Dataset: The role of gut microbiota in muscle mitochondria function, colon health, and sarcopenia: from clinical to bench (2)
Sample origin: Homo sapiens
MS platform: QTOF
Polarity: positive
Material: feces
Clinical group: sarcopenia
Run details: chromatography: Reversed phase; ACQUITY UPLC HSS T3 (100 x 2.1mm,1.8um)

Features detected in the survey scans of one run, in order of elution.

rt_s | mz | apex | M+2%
565 | 350.230 | 3.9e2 | -
565 | 785.402 | 3.7e2 | -
565 | 482.404 | 2.8e2 | -
565 | 77.039 | 2.7e2 | -
566 | 222.185 | 7.2e2 | -
566 | 962.489 | 8.2e2 | -
566 | 84.080 | 2.9e2 | -
567 | 238.217 | 1.1e3 | -
567 | 512.206 | 9.6e2 | -
567 | 436.247 | 5.2e2 | -
568 | 353.269 | 1.9e3 | -
568 | 335.258 | 1.2e3 | -
568 | 699.435 | 9.6e2 | -
569 | 378.203 | 1.8e3 | -
569 | 104.993 | 8.9e2 | -
569 | 583.279 | 5.6e2 | -
569 | 223.169 | 4.3e2 | -
569 | 80.948 | 3.4e2 | -
569 | 621.289 | 3.3e2 | -
569 | 229.141 | 2.9e2 | -
569 | 180.978 | 5.1e2 | -
569 | 600.313 | 4.2e2 | -
569 | 101.950 | 3.5e2 | -
570 | 107.967 | 7.2e2 | -
570 | 228.129 | 5.0e2 | -
570 | 368.221 | 1.2e3 | -
570 | 279.232 | 5.9e2 | -
570 | 298.216 | 5.3e2 | -
570 | 415.284 | 5.2e2 | -
570 | 441.336 | 4.5e2 | -
571 | 395.278 | 1.7e3 | -
571 | 312.159 | 1.3e3 | -
571 | 318.252 | 4.9e2 | -
571 | 455.276 | 3.3e2 | -
571 | 459.345 | 2.8e2 | -
571 | 286.144 | 1.9e3 | -
571 | 344.294 | 4.6e2 | -
571 | 445.331 | 3.8e2 | -
572 | 186.118 | 2.9e2 | -
572 | 613.289 | 6.0e2 | -
572 | 158.964 | 3.9e2 | -
572 | 444.355 | 3.0e2 | -
573 | 358.237 | 1.1e3 | -
573 | 501.354 | 1.1e3 | -
573 | 279.159 | 3.6e2 | -
574 | 301.141 | 7.3e2 | -
574 | 438.134 | 7.1e2 | -
574 | 149.023 | 5.6e2 | -
574 | 436.248 | 9.6e2 | -
575 | 521.406 | 1.0e3 | -
575 | 386.289 | 3.7e2 | -
575 | 635.250 | 4.9e2 | -
576 | 512.206 | 1.9e3 | -
577 | 311.258 | 9.4e2 | -
577 | 482.404 | 3.0e2 | -
578 | 351.253 | 1.2e3 | -
578 | 369.263 | 9.0e2 | -
578 | 360.287 | 5.8e2 | -
578 | 488.378 | 4.1e2 | -
578 | 395.277 | 4.0e2 | -
578 | 363.214 | 4.0e2 | -
578 | 309.242 | 3.6e2 | -
578 | 338.307 | 1.4e3 | -
578 | 149.096 | 4.4e2 | -
578 | 95.085 | 3.6e2 | -
578 | 445.330 | 2.9e2 | -
578 | 694.140 | 2.8e2 | -
579 | 481.291 | 3.8e2 | -
579 | 421.292 | 8.2e2 | -
579 | 390.204 | 4.9e2 | -
579 | 313.162 | 3.7e2 | -
579 | 381.300 | 3.0e2 | -
581 | 461.362 | 4.5e2 | -
581 | 436.248 | 7.0e2 | -
581 | 601.325 | 6.3e2 | -
581 | 205.143 | 6.0e2 | -
582 | 87.044 | 1.4e3 | -
582 | 287.146 | 4.0e2 | -
582 | 441.261 | 3.7e2 | -
582 | 297.242 | 6.9e2 | -
583 | 487.375 | 1.7e3 | -
583 | 517.348 | 8.2e2 | -
583 | 611.463 | 3.3e2 | -
583 | 511.233 | 1.6e3 | -
583 | 505.349 | 6.3e2 | -
583 | 455.321 | 6.2e2 | -
583 | 789.562 | 5.3e2 | -
583 | 615.458 | 3.4e2 | -
584 | 483.343 | 5.6e2 | -
584 | 532.336 | 3.9e2 | -
584 | 560.367 | 3.8e2 | -
584 | 546.352 | 1.4e3 | -
584 | 524.369 | 7.3e2 | -
584 | 531.364 | 5.5e2 | -
584 | 557.381 | 3.8e2 | -
584 | 599.462 | 2.6e2 | -
585 | 775.583 | 1.7e3 | -
585 | 324.290 | 1.6e3 | -
585 | 897.490 | 1.5e3 | -
585 | 364.282 | 1.5e3 | -
585 | 697.536 | 1.3e3 | -
585 | 857.497 | 1.1e3 | -
585 | 521.193 | 7.4e2 | -
585 | 341.283 | 6.9e2 | -
585 | 597.448 | 3.8e2 | -
585 | 402.297 | 5.9e2 | -
585 | 537.166 | 4.3e2 | -
585 | 529.348 | 3.4e2 | -
586 | 368.222 | 9.9e2 | -
586 | 380.316 | 6.4e2 | -
586 | 503.334 | 6.0e2 | -
586 | 469.292 | 5.0e2 | -
586 | 390.203 | 4.6e2 | -
586 | 637.267 | 1.0e3 | -
586 | 335.258 | 8.4e2 | -
587 | 358.238 | 7.0e2 | -
587 | 317.247 | 3.6e2 | -
587 | 447.310 | 4.9e2 | -
588 | 185.115 | 1.5e3 | -
588 | 512.206 | 9.9e2 | -
588 | 428.371 | 7.0e2 | -
588 | 228.128 | 4.8e2 | -
588 | 319.223 | 4.0e2 | -
588 | 592.324 | 3.9e2 | -
588 | 262.216 | 1.2e3 | -
588 | 250.216 | 3.6e2 | -
589 | 319.263 | 1.6e3 | -
589 | 457.331 | 4.8e2 | -
589 | 342.206 | 4.1e2 | -
589 | 346.239 | 3.5e2 | -
589 | 475.341 | 1.0e3 | -
589 | 609.294 | 5.6e2 | -
590 | 411.362 | 1.3e3 | -
590 | 349.273 | 9.3e2 | -
590 | 645.501 | 4.0e2 | -
590 | 504.307 | 3.2e2 | -
590 | 570.457 | 3.0e2 | -
590 | 487.375 | 1.2e3 | -
590 | 361.271 | 9.5e2 | -
590 | 265.252 | 8.1e2 | -
590 | 639.385 | 7.0e2 | -
590 | 149.096 | 5.4e2 | -
590 | 482.324 | 5.3e2 | -
590 | 595.348 | 3.4e2 | -
591 | 631.276 | 1.3e3 | -
591 | 323.256 | 6.4e2 | -
591 | 366.203 | 3.9e2 | -
591 | 427.245 | 3.3e2 | -
591 | 639.486 | 2.9e2 | -
592 | 499.338 | 5.3e2 | -
592 | 481.292 | 5.2e2 | -
592 | 466.305 | 4.4e2 | -
592 | 293.248 | 4.1e2 | -
592 | 462.263 | 4.0e2 | -
592 | 503.335 | 2.8e2 | -
592 | 345.237 | 1.2e3 | -
592 | 553.280 | 8.5e2 | -
592 | 485.359 | 7.8e2 | -
592 | 240.232 | 7.8e2 | -
592 | 538.222 | 5.8e2 | -
592 | 441.335 | 5.7e2 | -
592 | 350.272 | 5.2e2 | -
592 | 397.293 | 4.2e2 | -
592 | 320.266 | 3.5e2 | -
592 | 297.243 | 3.1e2 | -
593 | 427.357 | 1.4e3 | -
593 | 368.222 | 7.4e2 | -
593 | 592.325 | 6.7e2 | -
593 | 163.133 | 3.3e2 | -
593 | 421.292 | 2.9e2 | -
593 | 429.372 | 9.4e2 | -
593 | 461.286 | 3.2e2 | -
595 | 531.364 | 4.0e2 | -
595 | 417.299 | 1.7e3 | -
595 | 485.322 | 5.4e2 | -
595 | 251.237 | 4.1e2 | -
595 | 471.308 | 4.0e2 | -
595 | 335.276 | 3.4e2 | -
596 | 324.289 | 6.8e2 | -
596 | 81.070 | 4.6e2 | -
596 | 233.226 | 4.1e2 | -
596 | 622.300 | 2.9e2 | -
596 | 639.305 | 8.6e2 | -
596 | 529.889 | 5.5e2 | -
597 | 361.271 | 3.8e2 | -
597 | 319.224 | 4.4e2 | -
598 | 252.232 | 1.6e3 | -
598 | 512.206 | 9.4e2 | -
598 | 305.245 | 4.5e2 | -
598 | 443.351 | 1.3e3 | -
598 | 553.280 | 1.3e3 | -
598 | 87.044 | 1.3e3 | -
598 | 688.518 | 5.3e2 | -
598 | 552.272 | 3.8e2 | -
598 | 462.365 | 2.6e2 | -
599 | 445.366 | 3.8e2 | -
599 | 297.242 | 3.3e2 | -
599 | 163.133 | 3.9e2 | -
600 | 104.993 | 6.5e2 | -
600 | 441.340 | 4.9e2 | -
600 | 427.245 | 4.8e2 | -
600 | 310.274 | 3.6e2 | -
600 | 625.325 | 1.5e3 | -
600 | 205.143 | 6.8e2 | -
600 | 524.370 | 6.5e2 | -
600 | 80.948 | 3.2e2 | -
601 | 644.493 | 9.9e2 | -
602 | 428.290 | 8.7e2 | -
602 | 470.301 | 3.8e2 | -
602 | 135.045 | 3.6e2 | -
603 | 600.467 | 1.4e3 | -
603 | 364.321 | 5.2e2 | -
603 | 408.193 | 4.9e2 | -
604 | 297.279 | 6.8e2 | -
604 | 433.331 | 1.6e3 | -
604 | 266.248 | 4.1e2 | -
605 | 360.289 | 1.7e3 | -
605 | 281.247 | 8.4e2 | -
605 | 343.222 | 6.8e2 | -
605 | 556.441 | 1.9e3 | -
605 | 382.271 | 1.3e3 | -
605 | 299.258 | 7.9e2 | -
605 | 219.210 | 4.0e2 | -
605 | 605.422 | 3.6e2 | -
606 | 455.333 | 1.7e3 | -
606 | 531.366 | 3.8e2 | -
606 | 344.316 | 3.7e2 | -
606 | 595.347 | 2.6e2 | -
606 | 561.396 | 5.4e2 | -
607 | 404.219 | 1.4e3 | -
607 | 485.322 | 9.3e2 | -
607 | 474.223 | 5.0e2 | -
607 | 789.478 | 7.8e2 | -
607 | 767.497 | 6.8e2 | -
607 | 452.243 | 6.0e2 | -
607 | 358.331 | 4.0e2 | -
607 | 702.497 | 3.7e2 | -
607 | 503.334 | 3.2e2 | -
608 | 517.368 | 7.7e2 | -
608 | 658.472 | 5.3e2 | -
608 | 614.482 | 2.8e2 | -
608 | 373.235 | 1.4e3 | -
608 | 283.174 | 3.0e2 | -
608 | 639.304 | 2.9e2 | -
609 | 473.343 | 1.2e3 | -
609 | 295.264 | 3.8e2 | -
609 | 688.516 | 2.3e2 | -
609 | 614.447 | 8.6e2 | -
609 | 417.346 | 6.7e2 | -
609 | 283.263 | 4.3e2 | -
610 | 570.420 | 4.8e2 | -
610 | 619.400 | 2.9e2 | -
610 | 80.948 | 2.8e2 | -
610 | 429.319 | 1.5e3 | -
610 | 302.247 | 8.5e2 | -
610 | 570.457 | 3.3e2 | -
610 | 475.342 | 2.8e2 | -
611 | 424.363 | 1.9e3 | -
611 | 380.337 | 1.0e3 | -
611 | 408.375 | 3.8e2 | -
611 | 319.224 | 2.9e2 | -
611 | 427.355 | 1.8e3 | -
611 | 163.133 | 3.9e2 | -
611 | 341.266 | 3.7e2 | -
611 | 363.310 | 3.4e2 | -
611 | 279.231 | 3.0e2 | -
612 | 382.272 | 4.9e2 | -
612 | 228.129 | 4.2e2 | -
612 | 195.122 | 3.5e2 | -
612 | 385.298 | 8.9e2 | -
612 | 488.310 | 5.3e2 | -
612 | 205.143 | 5.0e2 | -
612 | 305.245 | 4.3e2 | -
612 | 151.096 | 3.1e2 | -
612 | 239.148 | 2.6e2 | -
613 | 336.311 | 3.2e2 | -
613 | 229.141 | 2.9e2 | -
613 | 445.365 | 1.7e3 | -
613 | 466.329 | 1.1e3 | -
613 | 386.302 | 6.2e2 | -
613 | 485.358 | 6.1e2 | -
613 | 205.122 | 2.7e2 | -
614 | 364.320 | 1.2e3 | -
614 | 618.426 | 9.9e2 | -
614 | 346.310 | 6.8e2 | -
614 | 549.438 | 6.5e2 | -
614 | 484.352 | 5.5e2 | -
615 | 420.283 | 3.0e2 | -
616 | 579.273 | 7.4e2 | -
616 | 574.318 | 6.6e2 | -
616 | 538.222 | 7.8e2 | -
616 | 515.333 | 3.9e2 | -
616 | 517.351 | 2.7e2 | -
617 | 341.305 | 1.8e3 | -
617 | 305.283 | 7.3e2 | -
617 | 287.273 | 4.2e2 | -
617 | 475.342 | 3.0e2 | -
618 | 344.222 | 3.3e2 | -
619 | 439.320 | 5.3e2 | -
619 | 458.338 | 3.7e2 | -
619 | 382.273 | 3.7e2 | -
619 | 457.330 | 7.0e2 | -
620 | 254.248 | 1.1e3 | -
620 | 445.331 | 7.1e2 | -
620 | 283.263 | 3.3e2 | -
620 | 431.351 | 1.6e3 | -
620 | 280.264 | 1.6e3 | -
620 | 471.343 | 3.9e2 | -
620 | 385.291 | 3.1e2 | -
620 | 463.373 | 3.0e2 | -
621 | 441.297 | 1.5e3 | -
621 | 277.252 | 1.1e3 | -
621 | 448.354 | 7.7e2 | -
621 | 469.329 | 7.3e2 | -
621 | 377.266 | 6.9e2 | -
621 | 429.330 | 6.6e2 | -
621 | 436.341 | 5.1e2 | -
621 | 163.133 | 2.7e2 | -
621 | 228.128 | 3.3e2 | -
622 | 205.143 | 4.9e2 | -
622 | 386.268 | 9.4e2 | -
623 | 415.320 | 6.0e2 | -
623 | 421.292 | 3.9e2 | -
623 | 476.230 | 2.9e2 | -
623 | 438.379 | 2.7e2 | -
623 | 394.235 | 1.0e3 | -
623 | 419.279 | 8.9e2 | -
623 | 300.290 | 6.9e2 | -
623 | 346.310 | 6.1e2 | -
623 | 386.301 | 2.8e2 | -
624 | 404.291 | 1.2e3 | -
624 | 403.283 | 9.3e2 | -
624 | 459.346 | 8.6e2 | -
624 | 426.274 | 5.5e2 | -
624 | 279.232 | 3.7e2 | -
624 | 560.367 | 3.1e2 | -
625 | 649.324 | 8.0e2 | -
625 | 158.964 | 3.1e2 | -
625 | 538.386 | 1.1e3 | -
625 | 600.416 | 6.6e2 | -
626 | 398.269 | 5.2e2 | -
626 | 531.365 | 6.5e2 | -
627 | 517.350 | 3.1e2 | -
627 | 384.287 | 6.9e2 | -
627 | 303.268 | 6.0e2 | -
627 | 499.339 | 5.5e2 | -
627 | 539.262 | 4.3e2 | -
628 | 618.427 | 7.9e2 | -
628 | 465.345 | 5.6e2 | -
628 | 479.313 | 4.6e2 | -
629 | 418.235 | 4.0e2 | -
629 | 428.301 | 1.0e3 | -
629 | 533.380 | 3.3e2 | -
630 | 433.257 | 5.8e2 | -
630 | 387.289 | 4.7e2 | -
630 | 372.347 | 7.1e2 | -
631 | 227.126 | 1.6e3 | -
631 | 396.253 | 1.0e3 | -
631 | 429.372 | 7.5e2 | -
631 | 455.313 | 6.3e2 | -
631 | 790.587 | 2.8e2 | -
631 | 487.374 | 9.7e2 | -
631 | 312.158 | 5.9e2 | -
631 | 429.334 | 5.0e2 | -
631 | 424.363 | 4.2e2 | -
632 | 87.044 | 8.1e2 | -
632 | 494.253 | 7.6e2 | -
632 | 478.258 | 6.7e2 | -
632 | 746.560 | 5.6e2 | -
632 | 381.300 | 3.9e2 | -
632 | 516.235 | 2.9e2 | -
633 | 500.240 | 4.5e2 | -
633 | 279.232 | 4.1e2 | -
633 | 431.316 | 3.8e2 | -
633 | 702.534 | 9.3e2 | -
633 | 427.356 | 3.5e2 | -
634 | 399.250 | 1.0e3 | -
634 | 377.268 | 7.1e2 | -
634 | 659.512 | 7.1e2 | -
634 | 427.303 | 5.1e2 | -
634 | 405.345 | 4.3e2 | -
634 | 617.473 | 2.4e2 | -
634 | 313.274 | 1.7e3 | -
634 | 295.263 | 1.6e3 | -
634 | 290.248 | 1.5e3 | -
634 | 383.363 | 4.7e2 | -
634 | 384.287 | 4.0e2 | -
635 | 629.473 | 3.7e2 | -
635 | 597.447 | 2.8e2 | -
636 | 107.967 | 3.9e2 | -
637 | 658.509 | 1.8e3 | -
637 | 275.237 | 1.3e3 | -
637 | 575.411 | 8.2e2 | -
637 | 288.230 | 7.8e2 | -
637 | 441.336 | 5.5e2 | -
637 | 663.461 | 4.1e2 | -
637 | 637.407 | 3.9e2 | -
637 | 362.305 | 1.1e3 | -
637 | 418.234 | 7.7e2 | -
637 | 475.340 | 3.3e2 | -
